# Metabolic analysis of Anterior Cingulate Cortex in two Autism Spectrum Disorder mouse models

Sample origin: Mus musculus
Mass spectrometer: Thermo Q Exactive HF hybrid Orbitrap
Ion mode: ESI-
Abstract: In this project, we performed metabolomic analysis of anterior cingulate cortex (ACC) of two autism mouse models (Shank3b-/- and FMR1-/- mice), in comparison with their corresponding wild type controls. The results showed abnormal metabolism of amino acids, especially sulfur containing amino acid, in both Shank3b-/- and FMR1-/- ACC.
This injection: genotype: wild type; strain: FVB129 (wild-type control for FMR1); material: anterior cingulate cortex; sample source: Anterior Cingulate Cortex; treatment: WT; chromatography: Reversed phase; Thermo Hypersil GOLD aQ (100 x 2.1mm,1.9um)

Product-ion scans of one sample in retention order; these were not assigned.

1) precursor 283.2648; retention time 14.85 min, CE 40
199.8516, 7
283.2650, 999

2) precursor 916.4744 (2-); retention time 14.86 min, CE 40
152.9955, 53
154.0519, 41
283.2651, 151
290.0883, 233
291.1966, 38
302.2949, 65
307.2658, 56
357.0374, 43
363.1488, 38
536.8944, 41
753.0298, 41
842.5670, 86
916.4730, 999
1176.6327, 52
1370.6414, 48
1499.9589, 45
1542.8345, 160
1543.8258, 117

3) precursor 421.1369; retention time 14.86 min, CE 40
98.9666, 24
100.9335, 23
115.9212, 450
116.9289, 999
177.0171, 53
180.8910, 653
302.3003, 47
341.1788, 49
390.2809, 24
421.1349, 142

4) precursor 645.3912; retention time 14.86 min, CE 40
70.9838, 96
79.9578, 86
96.9605, 596
116.1173, 92
149.1385, 96
302.2892, 224
637.4478, 91
645.3915, 999

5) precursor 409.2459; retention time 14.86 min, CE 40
59.0140, 448
75.8961, 37
78.9593, 611
115.9214, 41
152.9963, 999
302.2864, 146
349.2249, 65

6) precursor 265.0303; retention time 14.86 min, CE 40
80.9772, 78
96.9604, 104
108.8619, 60
131.0141, 193
133.0095, 999
153.0791, 70
199.9673, 83
221.0248, 158
265.0312, 284

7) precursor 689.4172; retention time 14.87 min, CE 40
79.9580, 225
96.9604, 778
242.0534, 222
302.2796, 682
484.9639, 225
504.1680, 225
536.7821, 216
557.4616, 244
689.4150, 999

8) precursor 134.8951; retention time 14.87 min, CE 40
99.9261, 59
117.9189, 11
120.9771, 16
134.8950, 999

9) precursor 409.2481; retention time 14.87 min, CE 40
52.8967, 59
54.8951, 72
59.0141, 773
76.9424, 58
78.9592, 577
80.9926, 59
108.0290, 67
115.9206, 102
128.1376, 63
152.9964, 999
302.3047, 141
349.2261, 79

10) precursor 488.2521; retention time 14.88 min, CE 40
57.9492, 259
80.9800, 235
114.9203, 242
130.0174, 453
131.0143, 515
302.2878, 999
357.2267, 360
413.1067, 243
444.2441, 386

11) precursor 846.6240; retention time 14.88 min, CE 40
78.9592, 437
98.0046, 214
117.0366, 199
253.0901, 231
281.2478, 999
283.2624, 265
302.3038, 634
447.1797, 222
772.5815, 687

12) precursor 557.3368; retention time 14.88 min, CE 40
73.8842, 227
117.0487, 225
212.8490, 245
262.7155, 217
302.2976, 999
314.8237, 233
557.3447, 501

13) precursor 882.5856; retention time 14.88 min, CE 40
78.9594, 999
130.1145, 364
147.8910, 379
149.1300, 536
152.9964, 488
281.2511, 836
370.7885, 468
381.1588, 751
382.1632, 553
540.4385, 431

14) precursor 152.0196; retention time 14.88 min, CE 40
66.0249, 45
132.0133, 999
133.0098, 434
152.0188, 104

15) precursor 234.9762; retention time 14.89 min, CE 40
59.0140, 999
89.9261, 12
148.9393, 44
190.9869, 24
191.9841, 21
207.9532, 43
234.9769, 38

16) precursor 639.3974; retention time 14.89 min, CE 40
84.0718, 33
129.9227, 45
153.9092, 39
302.2883, 134
363.1499, 301
379.1417, 57
395.1755, 999
639.3978, 301

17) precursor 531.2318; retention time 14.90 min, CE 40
69.8935, 424
72.9645, 579
86.9178, 465
185.8778, 497
302.2840, 999
368.8026, 440
381.1600, 584
450.4055, 484
471.2120, 537

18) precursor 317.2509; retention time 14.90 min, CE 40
53.0461, 373
102.9095, 438
115.9246, 465
116.9289, 987
302.2810, 999
302.3162, 529
315.3042, 521
317.2466, 493

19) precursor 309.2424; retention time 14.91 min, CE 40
193.0782, 15
194.7978, 15
196.8067, 15
255.2015, 25
255.2110, 12
255.2338, 999
256.2380, 24
295.2267, 108
302.2688, 17
302.3037, 34
309.2419, 132

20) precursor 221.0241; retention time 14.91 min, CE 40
89.0025, 149
99.1658, 25
113.6574, 28
221.0238, 999

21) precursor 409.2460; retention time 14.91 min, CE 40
59.0140, 999
78.9593, 161
104.1057, 89
115.9210, 702
130.9449, 450
131.0143, 202
152.9967, 407
165.0045, 126
191.1369, 102
255.2329, 125
302.3078, 370
349.2184, 110
409.2409, 148

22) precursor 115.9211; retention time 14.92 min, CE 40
99.9261, 397
100.9262, 14
115.9210, 999

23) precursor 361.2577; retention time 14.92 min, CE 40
84.0899, 51
96.1195, 58
104.0210, 87
105.0174, 999
170.0410, 55
255.2337, 538
256.2374, 59
273.9615, 58
298.7343, 50
302.2667, 107
302.3066, 195
307.0571, 58

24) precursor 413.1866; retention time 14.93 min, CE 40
154.9477, 193
168.9634, 999
172.9581, 26
186.9748, 86
253.0206, 23
268.0363, 27
278.9473, 23
297.8952, 24
381.1579, 50
401.3113, 27
413.1860, 142

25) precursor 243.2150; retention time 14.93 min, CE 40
141.9286, 52
142.9254, 116
206.1476, 16
210.2108, 16
227.1839, 113
243.2155, 999

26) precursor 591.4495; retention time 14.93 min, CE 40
255.1693, 12
255.2015, 18
255.2338, 999
255.3138, 13
302.2816, 18

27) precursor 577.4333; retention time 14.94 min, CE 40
137.1463, 58
190.2753, 43
223.6963, 49
255.2336, 999
325.4402, 47
502.6424, 42
514.6136, 58

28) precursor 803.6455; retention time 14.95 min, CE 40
255.2018, 15
255.2339, 999
255.2971, 17
302.2870, 22
547.4034, 41

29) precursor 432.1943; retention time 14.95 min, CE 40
59.0140, 519
116.9291, 37
176.0207, 63
255.2340, 812
256.2363, 185
302.3050, 167
361.1816, 50
388.2015, 88
405.1732, 37
432.1947, 999

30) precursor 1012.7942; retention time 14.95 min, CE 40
78.9592, 46
118.1172, 26
125.9805, 23
162.9242, 23
253.2177, 53
255.2337, 999
279.2336, 339
281.2495, 29
302.3064, 117
494.0825, 30
742.5397, 551
916.0131, 28

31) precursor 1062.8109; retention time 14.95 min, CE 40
78.9593, 131
115.9211, 77
182.7968, 56
255.2337, 999
277.2111, 58
279.2611, 60
281.2487, 391
302.2895, 119
303.2327, 605
506.3220, 73
614.0778, 58
792.5574, 912
917.4888, 86

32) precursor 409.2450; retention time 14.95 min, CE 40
55.0406, 76
59.0141, 999
78.9596, 109
104.1012, 79
115.9209, 661
130.9444, 430
131.0136, 101
152.9957, 194
165.0050, 108

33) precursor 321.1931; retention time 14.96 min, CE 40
74.9909, 38
76.9703, 448
93.0012, 20
94.9810, 85
96.9603, 49
134.9940, 40
150.9889, 65
152.9687, 40
287.1503, 67
303.1823, 500
303.2189, 13
305.1617, 60
321.1923, 999

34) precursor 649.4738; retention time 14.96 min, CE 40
51.9959, 47
255.2337, 999
302.2961, 86
345.0945, 53

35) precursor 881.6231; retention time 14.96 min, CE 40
151.0229, 69
152.9958, 87
290.7232, 69
302.2709, 140
302.3099, 135
344.2673, 63
363.1493, 380
381.1603, 999
488.1093, 74
609.3413, 99
625.3832, 779

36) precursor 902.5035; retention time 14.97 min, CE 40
78.9593, 999
85.9608, 264
283.2653, 759
325.1397, 270

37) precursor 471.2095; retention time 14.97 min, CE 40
86.9500, 32
208.9773, 649
210.9559, 382
212.9356, 115
226.9875, 999
244.9980, 49
302.2838, 82
335.4000, 42
363.1492, 289
365.1301, 61
381.1604, 905
413.1100, 44
455.1695, 61
471.2117, 259

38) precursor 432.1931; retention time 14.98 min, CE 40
59.0140, 554
85.0863, 76
106.0122, 105
119.0199, 86
147.1735, 92
163.0362, 96
255.2332, 604
256.2379, 230
302.3052, 125
350.0159, 105
432.1942, 999

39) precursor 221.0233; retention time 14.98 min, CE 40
58.9766, 22
87.0066, 20
88.0060, 30
89.0026, 125
177.0176, 32
221.0238, 999

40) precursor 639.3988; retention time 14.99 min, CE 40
188.2071, 26
202.9910, 24
302.2957, 52
363.1482, 272
379.1445, 31
381.1648, 26
395.1757, 999
417.8999, 33
463.7393, 27
607.3638, 33
639.3966, 292

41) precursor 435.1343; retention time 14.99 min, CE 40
78.9593, 162
80.9714, 41
115.9208, 66
152.9966, 245
177.9037, 58
233.9113, 138
235.8908, 42
236.8619, 61
237.8699, 253
238.8805, 50
265.9373, 158
297.9719, 48
405.1229, 134
419.0961, 50
435.1342, 999

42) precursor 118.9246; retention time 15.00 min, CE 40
99.9262, 26
101.9243, 51
118.9247, 999

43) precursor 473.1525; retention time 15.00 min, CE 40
172.9713, 85
210.9749, 213
226.9871, 113
227.9889, 102
228.9297, 199
228.9846, 370
229.2453, 106
270.9207, 144
365.1487, 128
381.1618, 133
383.1591, 482
423.1140, 166
473.1513, 999

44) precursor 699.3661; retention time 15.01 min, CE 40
184.8326, 131
196.1438, 160
201.0910, 126
302.3033, 219
395.1754, 385
436.8933, 143
627.9009, 165
639.3997, 277
699.3629, 999

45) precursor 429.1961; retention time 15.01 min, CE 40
59.0138, 42
99.9257, 45
100.9336, 47
115.9211, 999
116.9286, 60
170.9603, 15
172.9543, 43
182.9787, 18
184.9751, 31
190.0305, 13
281.2489, 40
302.2902, 45
429.1944, 75

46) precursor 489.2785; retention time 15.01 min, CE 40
74.9661, 18
122.9934, 22
131.0131, 24
133.0094, 61
267.0804, 65
283.1114, 999
300.0781, 41
302.2966, 38
489.2727, 85

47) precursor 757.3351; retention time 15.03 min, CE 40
63.9066, 97
78.9597, 112
115.9212, 999
130.9447, 295
302.2993, 120
309.2827, 179
310.2829, 118
476.8432, 92
625.9615, 94

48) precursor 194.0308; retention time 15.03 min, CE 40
59.0143, 502
63.9498, 375
70.9661, 435
92.9927, 460
129.9173, 399
130.0176, 999
131.0153, 854
140.1690, 430

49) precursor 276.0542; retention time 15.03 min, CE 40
130.0176, 933
131.0139, 999
145.0294, 453
232.0467, 249
276.0539, 602

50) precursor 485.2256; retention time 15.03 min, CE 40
151.0617, 136
185.0295, 129
208.9756, 790
224.9715, 357
241.0031, 999
302.2893, 678
363.1503, 202
395.1741, 955
485.2250, 353

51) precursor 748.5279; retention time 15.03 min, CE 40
78.9595, 999
129.9104, 292
152.9963, 390
239.0164, 257
281.2481, 535
282.2509, 417
302.3097, 934
303.2330, 915
373.2762, 277
476.8387, 348
556.5297, 302
748.5208, 885

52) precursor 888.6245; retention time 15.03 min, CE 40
78.9591, 342
96.9605, 999
101.1373, 209
115.9215, 710
131.1418, 232
283.2651, 309
858.7893, 244
888.6146, 978

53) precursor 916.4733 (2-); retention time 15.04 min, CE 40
126.0566, 61
142.0514, 48
152.3084, 41
152.9966, 66
154.0506, 47
170.0467, 42
187.4448, 42
283.2655, 93
290.0890, 322
302.2904, 148
507.2486, 55
681.7402, 42
695.9700, 46
842.5599, 52
884.4917, 65
916.4761, 999
1542.8274, 169
1543.8561, 140

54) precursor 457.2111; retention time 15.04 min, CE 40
59.0141, 904
81.9031, 76
90.9340, 95
100.0458, 83
129.9457, 74
130.9440, 87
211.2339, 96
272.1041, 74
281.2493, 999
296.1630, 83
302.2757, 87
457.2103, 824

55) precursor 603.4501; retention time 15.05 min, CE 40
281.2492, 999
282.7882, 53
293.0926, 54
302.2917, 179
400.3031, 57

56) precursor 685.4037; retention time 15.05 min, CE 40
78.9591, 55
101.1400, 41
210.9564, 87
270.9218, 40
283.2648, 45
302.2917, 92
363.1497, 375
363.3059, 38
365.1283, 99
381.1602, 999
423.1142, 81
441.1285, 114
459.1348, 53
625.3820, 604

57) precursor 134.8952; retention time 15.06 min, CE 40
99.9261, 47
134.8951, 999

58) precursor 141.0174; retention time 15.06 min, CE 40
50.3249, 218
51.4892, 227
59.0141, 999
68.6452, 210
111.0301, 204

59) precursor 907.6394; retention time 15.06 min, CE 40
115.9207, 73
210.9554, 62
281.2508, 107
302.2783, 76
302.3117, 83
363.1502, 336
365.1293, 116
381.1594, 999
625.2752, 70
625.3830, 863

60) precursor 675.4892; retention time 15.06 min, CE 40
70.9954, 57
78.9597, 70
281.2496, 999
302.2901, 173
419.2602, 54

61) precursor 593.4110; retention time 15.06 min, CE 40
67.0919, 255
93.0690, 227
129.9106, 285
201.1036, 256
207.9647, 272
302.3036, 999
514.8517, 282
553.3683, 318

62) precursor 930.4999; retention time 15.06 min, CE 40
78.9595, 999
115.9946, 156
152.9959, 616
281.2495, 171
283.2646, 455
302.2837, 545
302.3206, 166
383.3950, 146
843.4612, 354

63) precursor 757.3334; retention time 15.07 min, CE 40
71.0409, 97
115.9211, 999
130.9447, 377
158.8497, 111
309.2802, 186
350.3912, 130
507.0281, 111

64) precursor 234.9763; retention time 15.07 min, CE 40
59.0140, 999
89.9259, 11
106.9290, 13
148.9396, 37
190.9857, 17
191.9845, 11
207.9535, 49
234.9768, 30

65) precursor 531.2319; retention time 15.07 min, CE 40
302.2832, 999
359.7779, 542
471.2048, 962

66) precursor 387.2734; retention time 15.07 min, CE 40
73.0758, 59
94.8933, 56
101.1412, 59
104.0211, 121
105.0176, 999
116.9291, 165
236.1117, 58
281.2499, 802
282.2527, 92
302.2814, 154

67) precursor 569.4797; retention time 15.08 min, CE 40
63.9261, 145
78.9594, 196
203.0590, 184
258.7423, 184
281.2496, 999
302.2868, 722
479.1949, 232

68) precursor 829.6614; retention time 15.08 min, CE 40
78.9596, 15
97.9191, 11
281.2494, 999
302.3014, 14
436.0235, 12
547.4103, 26

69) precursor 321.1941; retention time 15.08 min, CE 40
50.0549, 20
74.9907, 41
76.9703, 424
93.0015, 48
94.9808, 100
149.0099, 29
150.9894, 84
152.9686, 37
254.2448, 23
287.1505, 52
303.1824, 444
305.1606, 64
321.1926, 999

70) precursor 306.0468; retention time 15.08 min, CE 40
59.9354, 334
83.8751, 346
174.0244, 990
175.0209, 729
234.8701, 332
244.0292, 481
288.0351, 786
302.2662, 637
302.3051, 999

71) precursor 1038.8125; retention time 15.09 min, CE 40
78.9593, 189
114.9102, 121
199.7682, 136
227.1853, 117
230.1506, 116
253.2189, 138
255.2343, 511
279.2328, 525
281.2487, 999
302.3043, 154
742.5374, 712

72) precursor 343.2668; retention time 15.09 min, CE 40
99.9262, 810
111.8522, 270
115.9214, 607
164.1840, 201
173.9450, 291
174.9536, 251
176.8957, 247
177.9039, 989
194.9059, 211
210.2621, 194
302.2920, 999

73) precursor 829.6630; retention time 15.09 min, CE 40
59.9148, 11
78.9591, 17
172.9742, 14
261.3195, 14
281.2494, 999
281.2870, 20
283.2646, 16
302.2924, 66
431.1394, 14
528.2144, 14
547.4064, 15

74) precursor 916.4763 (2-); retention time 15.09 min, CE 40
126.0562, 79
142.0515, 62
152.9962, 107
154.0511, 57
168.2687, 31
283.2653, 112
284.2675, 31
290.0886, 376
302.2736, 44
302.3128, 52
307.2644, 35
581.1897, 31
617.4249, 30
829.4885, 42
916.4767, 999
1542.8627, 184
1543.8600, 154
1544.8507, 87
